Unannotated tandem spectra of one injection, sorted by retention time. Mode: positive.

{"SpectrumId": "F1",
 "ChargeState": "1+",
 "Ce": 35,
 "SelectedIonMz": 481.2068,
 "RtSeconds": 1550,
 "mzs": [463.2293, 233.2589, 289.1746, 445.2208, 443.8625, 215.2067, 204.9937, 301.1259, 462.5215, 435.2197, 432.2830, 319.1128, 359.2676, 243.1854, 400.7542, 325.3202, 249.1391, 186.9356],
 "intensities": [100, 69, 44, 36, 27, 23, 21, 19, 13, 12, 12, 12, 11, 10, 9, 8, 7, 6]}

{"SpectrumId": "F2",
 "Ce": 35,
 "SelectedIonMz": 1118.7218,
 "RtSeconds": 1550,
 "mzs": [969.1528, 1028.2383, 902.4504, 866.3376, 1099.9619, 1100.6892],
 "intensities": [100, 78, 74, 39, 33, 19]}

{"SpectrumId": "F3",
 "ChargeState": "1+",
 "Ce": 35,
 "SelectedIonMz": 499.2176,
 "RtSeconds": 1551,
 "mzs": [233.0852, 480.7325, 444.4326, 463.0300, 445.1320, 427.2793, 250.9263, 187.1287, 205.1754, 215.2212, 230.9386, 341.1050, 249.1401, 306.8968, 480.0715, 453.2072, 337.2269, 481.8618],
 "intensities": [100, 74, 31, 27, 24, 16, 15, 15, 11, 10, 10, 8, 8, 8, 6, 6, 5, 5]}

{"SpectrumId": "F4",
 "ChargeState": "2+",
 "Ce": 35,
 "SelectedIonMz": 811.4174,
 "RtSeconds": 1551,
 "mzs": [736.7275, 680.2384, 737.4484, 788.3611, 1165.5385, 666.1869, 722.8135, 680.9689, 1164.4709, 793.9479, 789.0651, 1066.4473, 1222.5571, 1166.5457, 793.2390],
 "intensities": [100, 50, 28, 21, 18, 14, 14, 13, 10, 8, 7, 7, 6, 6, 5]}

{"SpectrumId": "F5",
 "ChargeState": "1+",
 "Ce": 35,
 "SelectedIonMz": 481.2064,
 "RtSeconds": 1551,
 "mzs": [463.2845, 233.1921, 445.0902, 289.1476, 440.0682, 462.6836, 205.0167, 214.9167, 436.9722, 435.1551, 248.9963, 231.2498, 464.3847, 250.9244, 359.0916, 189.0891, 396.0016, 471.8068],
 "intensities": [100, 60, 48, 26, 24, 20, 18, 17, 13, 13, 11, 10, 8, 7, 7, 6, 5, 5]}

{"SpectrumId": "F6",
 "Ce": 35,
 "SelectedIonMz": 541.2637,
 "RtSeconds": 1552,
 "mzs": [491.4456, 509.7453, 525.7248, 497.7339, 482.3256, 498.3846, 404.8132, 453.7782, 406.9819, 456.1498, 520.0098, 529.4088],
 "intensities": [100, 62, 31, 23, 11, 10, 10, 7, 7, 6, 5, 4]}

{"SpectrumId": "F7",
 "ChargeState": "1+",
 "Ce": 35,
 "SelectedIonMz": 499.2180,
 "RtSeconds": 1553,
 "mzs": [233.1844, 480.6595, 445.1539, 444.2559, 462.9546, 481.3518, 204.8845, 307.3435, 159.2029, 470.4791, 435.2760, 275.2335, 426.7345, 289.2181, 399.4040, 231.0644, 490.8894, 337.0681],
 "intensities": [100, 53, 31, 25, 23, 23, 11, 7, 6, 6, 6, 6, 5, 5, 5, 4, 4, 4]}

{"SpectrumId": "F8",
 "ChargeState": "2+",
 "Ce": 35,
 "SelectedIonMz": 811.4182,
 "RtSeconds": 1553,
 "mzs": [736.7523, 680.2094, 737.5029, 788.5196, 1165.5718, 722.9904, 680.9794, 666.2034, 793.7324, 1164.4585, 1222.5541, 802.1525, 1066.5332, 1065.3977, 995.4440, 728.1521, 1166.5042, 1221.4276],
 "intensities": [100, 50, 37, 20, 17, 17, 15, 13, 11, 8, 8, 7, 5, 5, 5, 5, 5, 4]}

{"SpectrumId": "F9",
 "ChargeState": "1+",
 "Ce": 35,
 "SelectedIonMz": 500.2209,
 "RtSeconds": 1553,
 "mzs": [464.2249, 234.0935, 482.0295, 481.2839, 233.0270, 446.0563, 445.3551, 483.2333, 429.2728, 439.6773, 478.5386, 188.0497, 295.1374, 231.0000, 388.1334, 492.9838, 202.9731, 458.3274],
 "intensities": [100, 94, 92, 74, 71, 69, 51, 50, 38, 36, 30, 26, 24, 24, 20, 20, 17, 16]}

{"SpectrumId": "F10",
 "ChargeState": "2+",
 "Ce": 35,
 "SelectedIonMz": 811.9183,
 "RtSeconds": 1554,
 "mzs": [737.4655, 680.9949, 736.6284, 788.9349, 680.2126, 1166.5334, 723.2551, 666.9572, 794.0532, 1165.5537, 1223.6436, 1164.6042, 666.0531, 1067.5247, 802.6552, 1065.4797, 1066.5532, 728.4844],
 "intensities": [100, 42, 36, 27, 24, 20, 14, 14, 13, 11, 7, 6, 6, 5, 5, 5, 4, 4]}

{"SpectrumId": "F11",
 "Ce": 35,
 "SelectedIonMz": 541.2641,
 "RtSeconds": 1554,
 "mzs": [491.4066, 509.7418, 498.0267, 525.6964, 482.0516, 456.3034, 525.0510, 475.1209, 407.1051, 489.9670, 529.2219],
 "intensities": [100, 78, 45, 32, 17, 10, 10, 8, 6, 6, 5]}

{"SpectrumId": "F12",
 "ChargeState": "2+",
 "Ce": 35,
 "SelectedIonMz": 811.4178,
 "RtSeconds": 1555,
 "mzs": [736.7773, 680.2132, 737.4733, 788.4853, 1165.4795, 680.9858, 666.5098, 722.7889, 1222.5221, 1164.4929, 793.6569, 1166.4264, 1066.3743, 728.2342, 802.2195],
 "intensities": [100, 50, 30, 22, 20, 14, 12, 12, 10, 8, 8, 7, 7, 5, 4]}

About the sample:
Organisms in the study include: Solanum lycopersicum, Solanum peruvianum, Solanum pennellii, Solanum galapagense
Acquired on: LTQ-FT (Thermo Fisher Scientific)
This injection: tissue: fruit; cultivar: LA1777; organism: Solanum habrochaites
Study: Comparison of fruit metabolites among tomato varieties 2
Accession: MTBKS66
